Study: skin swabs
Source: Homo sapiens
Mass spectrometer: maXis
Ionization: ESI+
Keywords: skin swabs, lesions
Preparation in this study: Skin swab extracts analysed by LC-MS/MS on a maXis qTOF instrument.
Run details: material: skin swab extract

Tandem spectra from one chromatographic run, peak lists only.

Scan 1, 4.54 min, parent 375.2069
375.2100: 1000
373.1982: 198
353.0630: 91
149.1178: 91
298.0385: 89
220.1095: 86
259.1519: 84
279.1302: 81
239.0904: 74
163.1463: 53
370.8531: 52
277.1982: 52
213.1483: 49
181.1179: 43
316.9261: 40
337.8153: 29
344.1376: 23
341.2601: 22
343.6858: 18
226.0953: 11

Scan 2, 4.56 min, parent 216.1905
216.1933: 1000
198.1813: 57
176.9312: 53
155.1326: 52
199.1634: 46
157.1550: 42
157.0845: 39
156.1429: 35
121.0986: 30
113.9609: 22

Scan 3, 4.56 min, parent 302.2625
266.2498: 1000
302.2668: 536
267.2520: 369
236.2348: 352
284.2614: 344
264.2946: 220
200.2022: 192
255.2038: 181
239.2002: 177
266.1761: 158
300.2832: 151
193.1147: 143
260.2582: 140
286.2104: 140
256.8828: 136
249.2129: 114
218.9393: 110
250.2551: 108
264.2295: 108
245.1477: 99
247.2147: 82
285.1097: 48
253.3062: 39
259.1328: 24

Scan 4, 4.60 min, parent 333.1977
317.2113: 1000
107.0815: 893
261.2273: 635
315.2009: 520
273.1837: 476
287.1991: 472
269.1973: 413
199.1472: 405
288.2085: 401
253.1901: 397
223.1687: 381
290.1956: 377
331.2025: 377
105.0755: 369
187.0684: 317
103.0524: 314
244.1067: 314
205.1208: 306
317.3008: 302
331.1648: 302
268.1699: 298
300.0771: 294
252.2320: 290
289.2190: 282
175.1051: 274
164.0697: 258
238.1657: 258
251.2193: 246

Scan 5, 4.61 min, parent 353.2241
333.2025: 1000
261.2209: 824
335.2198: 624
307.2245: 401
334.2097: 368
243.2094: 281
173.1306: 251
159.1152: 215
287.1975: 159
244.2083: 150
262.2234: 146
289.2144: 135
175.1500: 109
259.2063: 107
336.1815: 97
203.1828: 90
123.1114: 81
241.1922: 81
255.2052: 76
161.1305: 72
335.3199: 72
275.1470: 71
336.2271: 71
224.0993: 70
115.0723: 67
223.0988: 67
290.2175: 67
203.1457: 66

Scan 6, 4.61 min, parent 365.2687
307.2682: 1000
262.2109: 857
240.2310: 460
321.2074: 350
149.0973: 282
189.1595: 272
227.1363: 269
244.1786: 253
308.1179: 251
187.9880: 225
182.0853: 219
347.3252: 219
107.0795: 217
225.1663: 204
234.1836: 196
302.1490: 193
264.1040: 188
326.1897: 175
331.1951: 175
286.1921: 167
126.0505: 162
321.3709: 151
349.1998: 151
129.0920: 141
301.1775: 136
159.0439: 125
345.2351: 115
203.1016: 94

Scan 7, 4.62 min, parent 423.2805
240.2322: 1000
365.2780: 253
345.1959: 156
89.0599: 145
193.0446: 142
257.2318: 142
227.1286: 136
307.2728: 135
289.1794: 120
103.0353: 117
378.1398: 115
203.1118: 113
262.2079: 106
220.1033: 101
409.2487: 99
377.1544: 97
155.0619: 92
309.1494: 89
390.2423: 89
131.0662: 76
241.2267: 71
270.8454: 60
270.9041: 39

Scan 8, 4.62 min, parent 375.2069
373.1959: 1000
375.2125: 657
173.0824: 261
176.0848: 162
162.1107: 121
333.1978: 121
207.0395: 120
233.1312: 117
287.2137: 108
255.1971: 90
335.1631: 90
134.0918: 89
208.1082: 89
268.2289: 86
365.7133: 84
213.0548: 80
100.0734: 76
190.1013: 65
332.2826: 61
314.0685: 31

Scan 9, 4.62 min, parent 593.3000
133.0834: 1000
237.0753: 537
193.0466: 444
385.0843: 330
177.1111: 324
584.7931: 316
89.0593: 306
281.0995: 281
591.3690: 232
188.1003: 217
564.3565: 202
342.0710: 190
102.0676: 184
221.1411: 179
335.2078: 177
194.0480: 176
534.1920: 176
355.1988: 174
113.0544: 172
326.2129: 167
87.0408: 166
243.1597: 166
415.2510: 166
564.1834: 162
397.2458: 161
176.0758: 159
366.2697: 159
490.2075: 157

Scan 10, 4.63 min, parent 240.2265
240.2293: 1000
198.0993: 195
179.1411: 160
222.1527: 154
175.1401: 124

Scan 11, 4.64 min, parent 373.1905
283.1243: 1000
289.2082: 766
291.1855: 730
156.0357: 642
138.9806: 613
336.2192: 598
288.2002: 577
313.1725: 562
188.0995: 547
128.0668: 518
159.1141: 518
258.1458: 518
359.1512: 503
272.1664: 496
297.1793: 401
331.8912: 401
311.1294: 394

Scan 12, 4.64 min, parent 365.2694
307.2667: 1000
127.0391: 871
241.2360: 604
204.1206: 597
285.1752: 561
214.1254: 504
254.8552: 489
323.2072: 489
320.1868: 446
363.2012: 446
299.1579: 432
319.1841: 403
333.1966: 403
151.0631: 374
303.0017: 367
345.1913: 353
171.1194: 345
314.1539: 324
223.0913: 317
203.1090: 302
353.4280: 216
151.1515: 209
241.1866: 173

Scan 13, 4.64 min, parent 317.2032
215.1444: 1000
272.2103: 813
257.1482: 605
271.2005: 575
205.1533: 434
273.1769: 404
171.0771: 400
173.9931: 400
187.1430: 375
125.0935: 370
161.1277: 340
171.1112: 336
228.1819: 306
135.1207: 294
147.1125: 285
301.1990: 285
155.1027: 281
82.9427: 277
225.1772: 277
245.2264: 272
229.1569: 268
291.1928: 247
315.1237: 247
133.0983: 243
230.9121: 230
131.0841: 213
227.1360: 209
231.0034: 204

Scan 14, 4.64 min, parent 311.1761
311.1807: 1000
245.1892: 225
275.1961: 205
293.1415: 172
123.1165: 168
265.1818: 166
166.1329: 148
207.0957: 148
309.1955: 146
147.1156: 142
156.0072: 142
235.1754: 138
286.8170: 134
171.0040: 116
257.1857: 107
211.2394: 105
183.2015: 97
270.1831: 97
277.2109: 77
309.1264: 32

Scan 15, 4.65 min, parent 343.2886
240.2298: 1000
241.2348: 117
183.1731: 17
302.0919: 13
242.2428: 13

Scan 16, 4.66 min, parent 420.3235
146.0808: 1000
252.1409: 995
270.2471: 853
151.0956: 641
235.1452: 620
190.0982: 576
262.1245: 495
206.1318: 489
288.2467: 489
224.9657: 478
134.0894: 451
374.3255: 451
401.7918: 446
210.9518: 402
374.3569: 402
380.2434: 348
381.1491: 315
234.1335: 304
363.1899: 304
386.1946: 294
383.2563: 288
331.2977: 283
396.7667: 277
226.1765: 261
317.2077: 255
358.1098: 255
133.0818: 228
330.2747: 163

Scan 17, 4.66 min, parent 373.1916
373.1971: 1000
371.2365: 93
324.1584: 78
283.1570: 72
205.0100: 70
187.1448: 65
354.2215: 61
261.2127: 60
280.0763: 58
345.1635: 57
335.2181: 52
230.1940: 47
256.9385: 44
244.2166: 42
280.0577: 38
357.2000: 37
313.1145: 34
262.7258: 30
371.1696: 28
314.1191: 19
291.1909: 18

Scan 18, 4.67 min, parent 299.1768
299.1747: 1000
257.2556: 847
213.1644: 806
240.2313: 735
239.2329: 488
143.0807: 482
139.1140: 459
156.1073: 418
133.0902: 412
255.1992: 388
260.0840: 371
265.1724: 353
242.0758: 347
256.2646: 347
205.0812: 276
192.8401: 235
278.2039: 165
125.9798: 88
275.7660: 82
245.1332: 71

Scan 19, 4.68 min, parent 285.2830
240.2305: 1000
285.2862: 974
242.2386: 68
204.1821: 67
190.8580: 63
170.0160: 61
80.9456: 57
283.1827: 48
251.1939: 46
229.1195: 42
194.8542: 16

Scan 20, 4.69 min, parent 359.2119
357.2092: 1000
342.2711: 261
341.1791: 258
198.1049: 213
107.0827: 203
233.0845: 197
315.2067: 187
265.2104: 166
277.2077: 161
255.2092: 158
339.2271: 153
325.1180: 134
335.0414: 129
185.1485: 105

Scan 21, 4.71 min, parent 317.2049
317.2079: 1000
271.2037: 361
243.2108: 218
173.1293: 204
187.1422: 196
253.2056: 193
315.1994: 181
149.1005: 177
190.1159: 167
261.1929: 159
235.1194: 149
124.0322: 143
150.0971: 143
175.1247: 141
189.1235: 137
227.2182: 137
217.1213: 133
229.1585: 131
289.1830: 129
145.0972: 127
275.1539: 127
239.1759: 125
273.2209: 125
199.1361: 123
171.1150: 121
244.2080: 121
272.2162: 119
257.0100: 115

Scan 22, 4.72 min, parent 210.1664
100.0981: 1000
138.1239: 248
165.1447: 168
101.1032: 75
139.1312: 65
192.0634: 64
175.1455: 48

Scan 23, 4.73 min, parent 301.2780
240.2295: 1000
241.2363: 481
173.1283: 378
147.1143: 347
177.0907: 292
245.1543: 279
285.1761: 269
213.1709: 212
282.1985: 210
217.1145: 208
255.2117: 197
173.0569: 189
119.0811: 179
227.1744: 179
87.0389: 176
199.1524: 172
255.0968: 166
285.2213: 164
236.0322: 162
183.1734: 153
240.8805: 151
195.1298: 149
153.0193: 143
256.2094: 122
257.1879: 116
266.1936: 116
133.0980: 67
250.8838: 67

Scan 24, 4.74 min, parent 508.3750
508.3806: 1000
103.0727: 249
102.0626: 225
163.0343: 205
492.3362: 198
206.0557: 191
127.0707: 180
88.0229: 178
320.2336: 173
384.2462: 162
190.1045: 158
131.1065: 149
177.0479: 140
185.0828: 140
397.2390: 135
254.2156: 133
389.2115: 131
159.1055: 127
210.1190: 127
222.0767: 125
278.1675: 125
237.0709: 124
235.0668: 122
393.0948: 122
277.0914: 120
339.1461: 118
291.1694: 116
359.1109: 116

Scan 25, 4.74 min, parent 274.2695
274.2700: 1000
212.2332: 126
105.0445: 87
88.0712: 85
191.1452: 85
257.1624: 82
148.0892: 79
117.9937: 72
245.1864: 52
214.1494: 48
256.2567: 45
213.2424: 42
82.0221: 33
255.2177: 33

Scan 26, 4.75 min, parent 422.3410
422.3452: 1000
286.2701: 121
330.2948: 67
420.3330: 50
326.6824: 44
405.3321: 41
331.3043: 38
230.9587: 36
256.9300: 35
270.2418: 35
305.2453: 35
390.6642: 33
103.0412: 31
103.0736: 30
101.0595: 29
147.1161: 29
215.1132: 28
409.7520: 28
191.1183: 27
121.0460: 26
383.0970: 26
212.2320: 26
276.9272: 25
287.2646: 25
250.1638: 24
227.1841: 23
271.1862: 23
91.0651: 22

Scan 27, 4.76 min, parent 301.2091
240.2266: 1000
193.1198: 337
199.1489: 301
173.1304: 295
225.1270: 288
191.0885: 282
283.0864: 282
275.2016: 256
177.1096: 252
241.2306: 252
241.1965: 249
148.1201: 240
155.1032: 233
285.2055: 227
277.0722: 210
267.1545: 207
277.0154: 168
225.1644: 155
155.0796: 142
279.1487: 133

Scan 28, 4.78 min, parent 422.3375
420.3668: 1000
335.2921: 832
208.1161: 807
236.9277: 764
183.1709: 681
176.1297: 664
209.1163: 664
351.2363: 664
420.3230: 655
147.0653: 630
383.2035: 613
227.1035: 597
272.2864: 597
314.2598: 597
286.2807: 588
87.0420: 580
322.1477: 580
113.0085: 563
259.0868: 554
379.1510: 496
356.2769: 479
369.2433: 479
274.1753: 470
282.1388: 470
343.2948: 437
330.2980: 420
364.1356: 420
345.2015: 412

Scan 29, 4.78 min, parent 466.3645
464.3548: 1000
330.2982: 819
464.4019: 419
317.7960: 365
331.3135: 344
134.0870: 285
149.0953: 285
286.2687: 285
344.3119: 283
310.1712: 275
220.1537: 272
130.0847: 264
148.9349: 256
464.7595: 256
191.1215: 245
298.1831: 243
190.0329: 240
425.1589: 229
355.1989: 227
238.2081: 224
359.1553: 205
464.1415: 203
240.0338: 197
89.0578: 195
270.2428: 192
190.1449: 187
271.2447: 187
426.1818: 173

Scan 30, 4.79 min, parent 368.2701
323.2191: 1000
303.2004: 664
167.1046: 564
368.2737: 414
349.1917: 407
259.1990: 316
331.1833: 292
259.1366: 287
321.1955: 274
168.1095: 272
335.2365: 257
329.2319: 245
351.2124: 240
223.1288: 230
219.1332: 228
324.2247: 218
145.0981: 216
285.1943: 213
304.7354: 213
205.1373: 211
263.1979: 208
227.1315: 206
241.2016: 203
159.1152: 194
231.1361: 194
270.1968: 189
332.1903: 181
365.7893: 181
